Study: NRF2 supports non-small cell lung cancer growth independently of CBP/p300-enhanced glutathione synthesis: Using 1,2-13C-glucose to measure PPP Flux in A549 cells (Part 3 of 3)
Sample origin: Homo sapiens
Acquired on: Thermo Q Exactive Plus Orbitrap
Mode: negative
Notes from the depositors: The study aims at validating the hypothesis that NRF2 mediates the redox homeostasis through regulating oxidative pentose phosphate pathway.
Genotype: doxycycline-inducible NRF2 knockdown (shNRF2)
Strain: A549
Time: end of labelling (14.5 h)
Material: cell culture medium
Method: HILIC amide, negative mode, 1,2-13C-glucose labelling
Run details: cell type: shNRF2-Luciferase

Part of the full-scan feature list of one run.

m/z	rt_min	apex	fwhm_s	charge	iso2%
140.962	4.70	9.0e4	6	-	-
370.868	4.70	7.1e4	3	-	-
125.899	4.71	2.9e5	5	-	-
217.106	4.71	7.8e4	21	-	-
122.032	4.71	7.0e4	24	-	-
120.020	4.72	6.6e5	2	-	-
378.564	4.72	1.2e5	1	-	-
217.011	4.72	1.1e5	4	-	-
178.842	4.72	7.0e4	28	-	-
407.416	4.73	7.6e4	2	-	-
123.901	4.74	8.2e5	5	-	-
141.010	4.74	9.5e4	5	-	-
216.992	4.74	7.6e4	2	-	-
372.068	4.74	7.6e4	1	-	-
161.913	4.75	8.3e4	13	-	-
134.893	4.75	2.0e5	53	-	-
60.019	4.75	2.5e5	5	-	-
410.585	4.75	8.3e4	7	-	-
95.980	4.76	7.2e4	3	-	-
165.021	4.76	6.9e4	13	-	-
382.066	4.77	1.6e5	3	-	-
378.065	4.77	1.7e5	7	-	-
141.010	4.77	9.4e4	2	-	-
141.070	4.77	9.0e4	7	-	-
125.899	4.78	3.0e5	4	-	-
384.723	4.78	2.8e5	10	3	-
566.096	4.78	2.7e5	10	1	-
283.538	4.78	7.9e4	9	-	-
377.061	4.78	1.6e6	17	3	-
116.933	4.78	4.6e5	10	-	-
389.713	4.78	9.7e4	4	3	-
391.717	4.78	9.1e4	6	3	-
269.212	4.78	8.6e4	4	-	-
392.908	4.78	8.4e4	10	-	-
155.063	4.78	7.3e4	10	-	-
282.544	4.79	3.8e5	2	-	-
382.400	4.79	8.3e4	5	-	-
505.088	4.79	8.5e4	2	-	-
284.920	4.79	7.3e4	29	-	-
133.013	4.80	2.1e5	79	-	-
169.876	4.80	2.0e5	3	-	-
195.905	4.80	8.3e5	64	-	-
125.899	4.80	2.3e5	2	-	-
288.040	4.80	2.3e5	5	-	-
103.002	4.80	1.4e5	27	-	-
379.065	4.80	7.9e4	6	3	-
248.846	4.81	9.8e4	11	-	-
199.097	4.81	7.9e4	21	-	-
137.026	4.81	8.2e4	8	-	-
371.727	4.81	7.5e4	3	-	-
384.389	4.82	3.8e5	13	-	-
288.291	4.82	1.4e5	5	-	-
288.541	4.84	8.0e4	2	-	-
155.007	4.84	7.8e4	5	-	-
127.075	4.84	7.3e4	27	-	-
141.019	4.85	1.8e5	3	-	-
194.946	4.85	7.6e4	12	-	-
273.883	4.85	2.5e5	44	-	-
236.953	4.86	8.0e5	83	-	-
125.899	4.86	2.6e5	2	-	-
173.003	4.86	1.6e5	45	-	-
141.022	4.86	8.3e4	4	-	-
176.842	4.86	7.7e4	8	-	-
210.931	4.86	4.1e5	64	-	-
377.731	4.86	4.1e5	12	-	-
169.876	4.86	2.2e5	3	-	-
566.598	4.86	2.1e5	11	-	-
339.904	4.86	1.7e5	87	-	-
383.069	4.86	1.3e5	5	-	-
510.763	4.86	1.1e5	6	-	-
141.010	4.86	7.2e4	5	-	-
217.011	4.87	1.5e5	2	-	-
391.717	4.87	1.1e5	4	-	-
382.820	4.87	9.7e4	3	-	-
248.990	4.87	6.9e4	9	-	-
123.901	4.88	8.0e5	2	-	-
282.795	4.88	2.0e5	6	-	-
125.899	4.88	2.7e5	3	-	-
198.983	4.88	9.7e4	23	-	-
169.876	4.89	1.8e5	2	-	-
217.011	4.89	1.3e5	3	-	-
148.905	4.89	7.0e4	25	-	-
141.010	4.89	8.2e4	7	-	-
159.938	4.89	7.7e4	30	-	-
505.422	4.89	6.9e4	7	-	-
355.557	4.89	6.9e4	6	-	-
154.938	4.90	7.4e4	9	-	-
115.002	4.90	2.4e5	74	-	-
200.022	4.90	1.1e5	12	-	-
169.876	4.91	1.9e5	4	-	-
383.568	4.91	8.1e4	2	-	-
252.978	4.91	8.9e4	22	-	-
65.013	4.92	1.4e6	2	-	-
128.034	4.92	9.3e4	6	-	-
130.956	4.92	9.0e4	59	-	-
112.954	4.92	3.4e5	76	-	-
125.899	4.92	2.7e5	2	-	-
222.968	4.94	7.9e4	4	-	-
60.019	4.94	2.4e5	4	-	-
288.909	4.94	1.1e5	32	-	-
61.019	4.95	1.9e5	6	-	-
60.031	4.96	1.6e5	1	-	-
141.070	4.96	7.5e4	10	-	-
123.901	4.96	8.3e5	4	-	-
76.969	4.96	1.0e5	30	-	-
95.980	4.96	7.6e4	17	-	-
118.926	4.97	2.4e5	75	-	-
169.876	4.97	1.8e5	4	-	-
155.007	4.97	7.7e4	8	-	-
350.860	4.97	1.7e5	37	-	-
217.011	4.97	1.6e5	3	-	-
60.001	4.97	1.5e5	4	-	-
382.820	4.97	9.4e4	5	-	-
154.939	4.97	7.4e4	4	-	-
140.962	4.97	7.2e4	5	-	-
137.026	4.97	7.0e4	3	-	-
283.046	4.98	1.1e5	2	-	-
117.927	4.98	9.0e5	9	-	-
125.899	4.98	2.7e5	2	-	-
216.992	4.98	7.3e4	14	-	-
145.086	4.98	6.8e4	44	-	-
384.061	4.98	8.3e4	2	-	-
169.122	4.98	7.3e4	46	-	-
292.891	4.99	1.4e5	35	-	-
132.867	4.99	1.2e5	81	-	-
141.021	4.99	7.4e4	10	-	-
267.233	4.99	7.0e4	17	-	-
383.818	5.00	1.1e5	1	-	-
249.100	5.00	9.8e4	10	-	-
125.899	5.01	2.8e5	5	-	-
295.920	5.01	1.3e5	5	-	-
217.011	5.02	9.7e4	3	-	-
208.934	5.02	1.0e6	69	-	-
248.844	5.03	7.7e4	4	-	-
60.001	5.03	1.7e5	5	-	-
61.019	5.03	1.6e5	5	-	-
60.019	5.04	2.2e5	3	-	-
65.013	5.05	1.6e6	3	-	-
116.933	5.05	4.8e5	28	-	-
95.951	5.06	3.9e5	66	-	-
356.550	5.06	6.8e4	4	-	-
383.567	5.06	1.4e5	3	-	-
217.011	5.06	1.1e5	1	-	-
511.425	5.06	1.9e5	4	-	-
382.820	5.06	7.4e4	14	-	-
314.930	5.07	2.7e5	72	-	-
91.030	5.07	8.2e4	10	-	-
169.876	5.07	1.9e5	3	-	-
136.891	5.07	6.9e4	22	-	-
65.013	5.08	1.6e6	2	-	-
117.927	5.08	8.4e5	4	-	-
125.899	5.08	2.7e5	2	-	-
391.908	5.08	2.2e5	51	-	-
388.561	5.08	1.3e5	2	-	-
511.759	5.08	1.3e5	2	-	-
155.008	5.08	7.6e4	2	-	-
114.933	5.09	4.4e5	74	-	-
310.902	5.09	1.8e5	54	-	-
217.011	5.09	1.2e5	6	-	-
249.099	5.09	8.4e4	6	-	-
155.063	5.09	8.0e4	16	-	-
383.819	5.09	7.7e4	4	-	-
141.022	5.09	6.8e4	9	-	-
279.997	5.09	8.2e4	14	-	-
185.081	5.10	7.4e4	20	-	-
137.026	5.10	7.1e4	2	-	-
141.070	5.11	7.3e4	7	-	-
117.927	5.11	8.5e5	1	-	-
154.994	5.11	1.1e5	64	-	-
365.064	5.11	7.0e4	9	-	-
165.021	5.12	7.4e4	4	-	-
297.153	5.12	7.1e4	34	-	-
250.981	5.12	2.0e5	49	-	-
134.864	5.12	7.1e4	14	-	-
169.876	5.13	2.0e5	3	-	-
313.931	5.13	1.2e6	72	-	-
125.899	5.13	3.2e5	6	-	-
124.990	5.13	9.5e4	31	-	-
241.181	5.13	9.4e4	10	-	-
155.007	5.13	7.4e4	2	-	-
117.927	5.14	8.5e5	5	-	-
511.090	5.14	1.9e5	21	-	-
248.844	5.14	7.0e4	3	-	-
383.317	5.15	3.0e5	2	-	-
388.812	5.16	1.3e5	12	-	-
328.070	5.16	1.2e5	48	-	-
383.066	5.16	3.3e5	9	-	-
303.013	5.16	1.3e5	40	-	-
518.418	5.16	8.3e4	4	-	-
248.847	5.16	7.8e4	3	-	-
123.901	5.16	8.1e5	21	-	-
209.934	5.16	1.2e5	42	-	-
65.013	5.17	1.5e6	7	-	-
183.102	5.17	6.9e4	4	-	-
410.083	5.18	8.5e4	3	-	-
169.876	5.19	1.8e5	3	-	-
217.011	5.19	1.2e5	3	-	-
105.988	5.19	9.5e4	23	-	-
125.899	5.20	2.8e5	2	-	-
120.021	5.20	2.1e5	2	-	-
278.999	5.21	1.1e5	4	-	-
155.007	5.21	8.7e4	4	-	-
141.070	5.21	7.0e4	5	-	-
155.063	5.21	8.7e4	11	-	-
125.899	5.23	2.5e5	2	-	-
288.291	5.23	8.2e4	7	-	-
248.990	5.23	6.9e4	7	-	-
120.021	5.23	1.6e5	3	-	-
169.876	5.23	1.4e5	1	-	-
388.562	5.25	1.1e5	5	-	-
155.007	5.25	8.4e4	5	-	-
117.927	5.26	8.6e5	7	-	-
315.928	5.27	1.5e5	39	-	-
217.012	5.27	9.6e4	2	-	-
286.912	5.27	2.3e5	58	-	-
125.899	5.27	2.7e5	3	-	-
310.648	5.28	8.5e4	2	-	-
125.899	5.29	2.4e5	1	-	-
120.021	5.29	1.7e5	3	-	-
169.876	5.29	2.2e5	4	-	-
378.065	5.29	7.4e4	4	-	-
121.013	5.30	1.1e5	80	-	-
216.992	5.30	7.4e4	8	-	-
383.818	5.30	6.8e4	1	-	-
60.014	5.31	1.2e5	5	-	-
60.019	5.31	2.5e5	2	-	-
249.099	5.32	7.2e4	14	-	-
288.040	5.32	1.1e5	2	-	-
76.969	5.32	1.1e5	32	-	-
224.877	5.32	1.0e5	51	-	-
117.927	5.33	8.0e5	4	-	-
217.011	5.33	1.3e5	5	-	-
311.169	5.33	1.7e5	53	-	-
120.021	5.34	1.6e5	1	-	-
169.876	5.34	1.9e5	4	-	-
60.019	5.35	2.1e5	2	-	-
63.991	5.35	1.8e5	86	-	-
229.979	5.35	7.0e4	15	-	-
60.001	5.35	1.7e5	8	-	-
234.921	5.35	8.9e4	15	-	-
307.957	5.35	7.0e4	36	-	-
155.007	5.36	7.5e4	3	-	-
383.568	5.38	1.2e5	2	-	-
154.938	5.38	8.3e4	13	-	-
137.026	5.38	6.9e4	3	-	-
140.961	5.39	7.0e4	7	-	-
120.021	5.40	1.7e5	4	-	-
94.979	5.41	9.9e5	2	-	-
220.970	5.41	1.6e5	63	-	-
217.011	5.41	1.2e5	1	-	-
120.021	5.42	1.6e5	4	-	-
114.935	5.43	9.9e5	152	-	-
278.000	5.43	9.4e5	79	-	-
155.063	5.43	7.4e4	3	-	-
60.031	5.43	1.4e5	3	-	-
155.007	5.43	8.0e4	2	-	-
388.812	5.43	9.6e4	4	-	-
383.818	5.43	7.2e4	2	-	-
60.001	5.44	1.6e5	2	-	-
210.900	5.45	7.7e4	5	-	-
169.876	5.45	1.9e5	4	-	-
125.899	5.46	2.8e5	10	-	-
60.019	5.46	2.1e5	3	-	-
99.006	5.46	1.3e5	1	-	-
94.979	5.46	1.0e6	5	-	-
136.990	5.46	4.2e5	71	-	-
355.978	5.46	2.3e5	53	-	-
62.984	5.47	1.2e5	33	-	-
155.063	5.47	7.7e4	3	-	-
217.107	5.47	7.1e4	18	-	-
354.086	5.47	1.1e5	61	-	-
116.933	5.48	5.0e5	8	-	-
169.876	5.48	1.7e5	2	-	-
155.007	5.48	8.4e4	11	-	-
123.901	5.48	7.5e5	3	-	-
248.846	5.48	7.1e4	14	-	-
125.899	5.49	2.9e5	2	-	-
137.026	5.49	7.0e4	5	-	-
94.979	5.50	9.6e5	1	-	-
217.011	5.50	1.2e5	4	-	-
65.013	5.51	1.3e6	2	-	-
117.927	5.51	7.3e5	7	-	-
120.021	5.51	1.5e5	9	-	-
155.063	5.52	8.3e4	5	-	-
94.979	5.53	9.4e5	4	-	-
62.003	5.53	2.6e5	3	-	-
61.971	5.53	1.7e5	2	-	-
123.901	5.54	7.3e5	4	-	-
155.008	5.54	7.2e4	3	-	-
248.962	5.54	7.9e4	9	-	-
116.933	5.55	4.5e5	5	-	-
137.026	5.55	7.6e4	3	-	-
65.013	5.56	1.1e6	1	-	-
62.003	5.56	2.6e5	2	-	-
169.876	5.56	1.9e5	5	-	-
125.899	5.57	3.1e5	6	-	-
65.013	5.58	1.1e6	2	-	-
155.946	5.58	1.0e5	45	-	-
377.730	5.58	8.2e4	6	-	-
237.950	5.59	1.9e5	69	-	-
233.924	5.60	1.0e5	45	-	-
169.876	5.60	1.6e5	5	-	-
325.967	5.61	1.1e5	24	-	-
94.979	5.62	1.0e6	6	-	-
376.734	5.62	7.0e4	4	-	-
123.901	5.64	7.7e5	5	-	-
248.987	5.64	9.0e4	25	-	-
125.899	5.64	2.7e5	3	-	-
217.011	5.64	1.4e5	4	-	-
288.040	5.64	7.7e4	5	-	-
65.013	5.65	1.1e6	1	-	-
155.063	5.65	8.4e4	7	-	-
125.899	5.66	3.2e5	6	-	-
327.086	5.67	1.4e5	70	-	-
169.876	5.67	1.4e5	7	-	-
383.567	5.68	9.6e4	1	-	-
120.020	5.68	9.2e4	3	-	-
155.007	5.70	7.9e4	5	-	-
154.994	5.71	1.1e5	51	-	-
123.901	5.72	7.5e5	2	-	-
217.011	5.73	1.1e5	6	-	-
154.938	5.73	7.5e4	4	-	-
136.990	5.74	3.9e5	25	-	-
369.097	5.74	1.3e5	50	-	-
116.933	5.74	4.5e5	10	-	-
248.960	5.74	8.4e4	21	-	-
217.011	5.76	1.2e5	3	-	-
61.985	5.76	1.8e5	3	-	-
60.019	5.77	2.1e5	1	-	-
169.876	5.77	1.7e5	5	-	-
399.126	5.77	7.3e4	27	-	-
137.026	5.78	8.1e4	9	-	-
155.007	5.79	8.7e4	8	-	-
155.063	5.79	8.1e4	10	-	-
398.123	5.81	3.9e5	54	-	-
155.008	5.82	7.0e4	2	-	-
125.899	5.82	2.9e5	7	-	-
127.896	5.83	1.5e5	107	-	-
137.026	5.84	7.4e4	5	-	-
76.969	5.86	9.8e4	18	-	-
78.958	5.87	2.9e5	58	-	-
125.899	5.87	2.9e5	2	-	-
425.123	5.88	2.6e5	70	-	-
155.007	5.88	7.9e4	10	-	-
123.901	5.89	8.9e5	21	-	-
267.054	5.89	8.9e4	12	-	-
224.989	5.90	3.3e5	14	-	-
94.979	5.90	9.6e5	3	-	-
469.161	5.90	1.1e5	15	-	-
496.160	5.90	8.7e4	15	-	-
154.938	5.90	7.5e4	4	-	-
267.036	5.90	7.8e4	16	-	-
169.876	5.91	1.6e5	6	-	-
196.054	5.91	6.8e4	3	-	-
186.076	5.91	1.1e5	17	-	-
125.899	5.92	2.7e5	2	-	-
173.103	5.92	1.5e5	16	-	-
96.968	5.93	1.6e6	4	-	-
94.979	5.94	8.9e5	3	-	-
125.899	5.94	2.8e5	4	-	-
60.019	5.94	2.0e5	2	-	-
309.171	5.94	7.0e4	23	-	-
116.933	5.96	4.1e5	5	-	-
217.011	5.96	1.4e5	6	-	-
94.979	5.97	9.6e5	3	-	-
155.063	5.97	7.5e4	8	-	-
169.876	5.98	1.3e5	2	-	-
62.003	5.99	2.2e5	4	-	-
94.979	6.03	1.0e6	8	-	-
142.016	6.03	1.1e5	8	-	-
125.899	6.05	2.8e5	5	-	-
169.876	6.05	1.4e5	11	-	-
248.987	6.05	8.5e4	23	-	-
155.007	6.05	7.9e4	3	-	-
65.013	6.06	8.2e5	5	-	-
60.031	6.06	1.3e5	4	-	-
155.064	6.06	7.5e4	3	-	-
137.026	6.07	7.3e4	11	-	-
125.899	6.07	2.5e5	1	-	-
116.933	6.08	4.6e5	1	-	-
60.001	6.08	1.6e5	3	-	-
383.066	6.08	1.5e5	2	-	-
112.954	6.09	3.2e5	39	-	-
377.062	6.09	2.1e5	7	-	-
135.970	6.09	1.4e5	29	-	-
96.968	6.09	1.6e6	2	-	-
125.899	6.10	2.3e5	6	-	-
95.951	6.10	3.7e5	38	-	-
60.019	6.11	2.0e5	4	-	-
155.063	6.11	7.9e4	6	-	-
116.933	6.11	4.4e5	14	-	-
217.011	6.11	1.2e5	6	-	-
377.731	6.12	9.0e4	3	-	-
123.901	6.12	6.6e5	13	-	-
76.969	6.12	1.2e5	9	-	-
282.545	6.12	6.9e4	9	-	-
60.031	6.13	1.5e5	7	-	-
329.030	6.13	1.4e5	37	-	-
96.968	6.14	1.6e6	2	-	-
94.979	6.14	9.8e5	2	-	-
